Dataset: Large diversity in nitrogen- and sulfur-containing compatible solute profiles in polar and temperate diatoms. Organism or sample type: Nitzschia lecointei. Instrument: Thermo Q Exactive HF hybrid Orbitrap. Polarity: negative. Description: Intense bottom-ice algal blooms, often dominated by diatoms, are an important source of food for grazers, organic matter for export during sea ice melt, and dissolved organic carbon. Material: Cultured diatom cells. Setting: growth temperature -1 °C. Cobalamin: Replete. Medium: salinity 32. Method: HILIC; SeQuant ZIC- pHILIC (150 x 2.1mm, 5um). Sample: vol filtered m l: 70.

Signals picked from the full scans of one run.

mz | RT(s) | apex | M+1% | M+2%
366.090 | 500 | 7.7e4 | - | -
60.979 | 501 | 1.2e5 | - | -
89.023 | 501 | 9.4e4 | - | -
61.115 | 502 | 2.3e5 | - | -
129.018 | 502 | 1.0e5 | - | -
60.967 | 503 | 4.5e5 | - | -
257.939 | 503 | 9.9e4 | - | -
137.940 | 503 | 4.8e4 | - | -
145.051 | 504 | 5.0e5 | - | -
107.043 | 504 | 2.9e5 | - | -
163.062 | 504 | 2.6e5 | - | -
148.051 | 504 | 2.1e5 | - | -
159.067 | 504 | 1.9e5 | - | -
93.008 | 504 | 1.4e5 | - | -
60.980 | 504 | 1.0e5 | - | -
96.008 | 504 | 9.8e4 | - | -
189.078 | 504 | 9.0e4 | - | -
346.872 | 504 | 8.5e4 | - | -
111.055 | 504 | 6.1e4 | - | -
60.983 | 505 | 5.8e5 | - | -
248.054 | 505 | 1.8e5 | - | -
115.039 | 505 | 6.1e4 | - | -
132.056 | 506 | 6.8e5 | - | -
186.078 | 506 | 1.9e5 | - | -
146.072 | 506 | 1.3e5 | - | -
60.957 | 506 | 1.2e5 | - | -
144.056 | 506 | 1.0e5 | - | -
61.001 | 507 | 5.1e5 | - | -
195.976 | 507 | 5.9e4 | - | -
148.952 | 508 | 6.6e4 | - | -
65.013 | 509 | 2.8e5 | - | -
84.008 | 510 | 7.8e4 | - | -
111.019 | 510 | 5.0e4 | - | -
60.983 | 510 | 4.1e5 | - | -
92.049 | 510 | 6.9e4 | - | -
312.015 | 512 | 6.9e4 | - | -
310.028 | 513 | 1.1e5 | - | -
96.984 | 513 | 7.3e4 | - | -
246.057 | 514 | 4.4e5 | - | -
227.436 | 514 | 1.1e5 | - | -
61.017 | 515 | 2.1e5 | - | -
188.093 | 515 | 6.0e4 | - | -
125.035 | 518 | 1.1e5 | - | -
154.821 | 518 | 7.3e4 | - | -
209.023 | 518 | 6.9e4 | - | -
130.040 | 519 | 6.1e5 | - | -
145.051 | 519 | 6.0e5 | - | -
131.035 | 519 | 5.5e5 | - | -
120.056 | 519 | 5.3e5 | - | -
171.067 | 519 | 4.9e5 | - | -
157.051 | 519 | 4.1e5 | - | -
118.040 | 519 | 4.0e5 | - | -
121.051 | 519 | 4.0e5 | - | -
133.051 | 519 | 3.9e5 | - | -
92.024 | 519 | 3.7e5 | - | -
134.035 | 519 | 3.6e5 | - | -
159.067 | 519 | 3.1e5 | - | -
90.009 | 519 | 2.9e5 | - | -
105.045 | 519 | 2.9e5 | - | -
148.051 | 519 | 2.7e5 | - | -
136.051 | 519 | 2.5e5 | - | -
107.024 | 519 | 2.5e5 | - | -
186.078 | 519 | 2.5e5 | - | -
144.056 | 519 | 2.5e5 | - | -
175.062 | 519 | 2.4e5 | - | -
122.035 | 519 | 2.4e5 | - | -
147.067 | 519 | 2.2e5 | - | -
93.008 | 519 | 2.0e5 | - | -
150.067 | 519 | 1.8e5 | - | -
89.013 | 519 | 1.8e5 | - | -
124.051 | 519 | 1.2e5 | - | -
95.024 | 519 | 1.1e5 | - | -
121.040 | 519 | 8.8e4 | - | -
96.055 | 519 | 7.2e4 | - | -
154.899 | 520 | 1.9e5 | - | -
155.037 | 520 | 1.8e5 | - | -
155.102 | 520 | 1.1e5 | - | -
150.041 | 520 | 1.0e5 | - | -
60.869 | 521 | 1.8e5 | - | -
154.504 | 521 | 1.7e5 | - | -
155.500 | 521 | 1.4e5 | - | -
313.007 | 521 | 8.9e4 | - | -
137.035 | 521 | 7.7e4 | - | -
66.009 | 522 | 1.5e5 | - | -
138.066 | 522 | 5.5e4 | - | -
61.001 | 523 | 3.8e5 | - | -
96.975 | 523 | 2.7e5 | - | -
61.027 | 523 | 1.0e5 | - | -
95.983 | 523 | 9.3e4 | - | -
154.859 | 523 | 5.7e4 | - | -
60.983 | 524 | 4.0e5 | - | -
154.965 | 524 | 2.2e5 | - | -
60.957 | 524 | 9.0e4 | - | -
93.972 | 524 | 5.1e4 | - | -
214.945 | 526 | 2.1e5 | - | -
119.024 | 526 | 4.5e4 | - | -
256.236 | 526 | 4.3e4 | - | -
154.505 | 528 | 1.1e5 | - | -
212.948 | 529 | 3.7e5 | 15 | -
144.056 | 529 | 8.7e4 | - | -
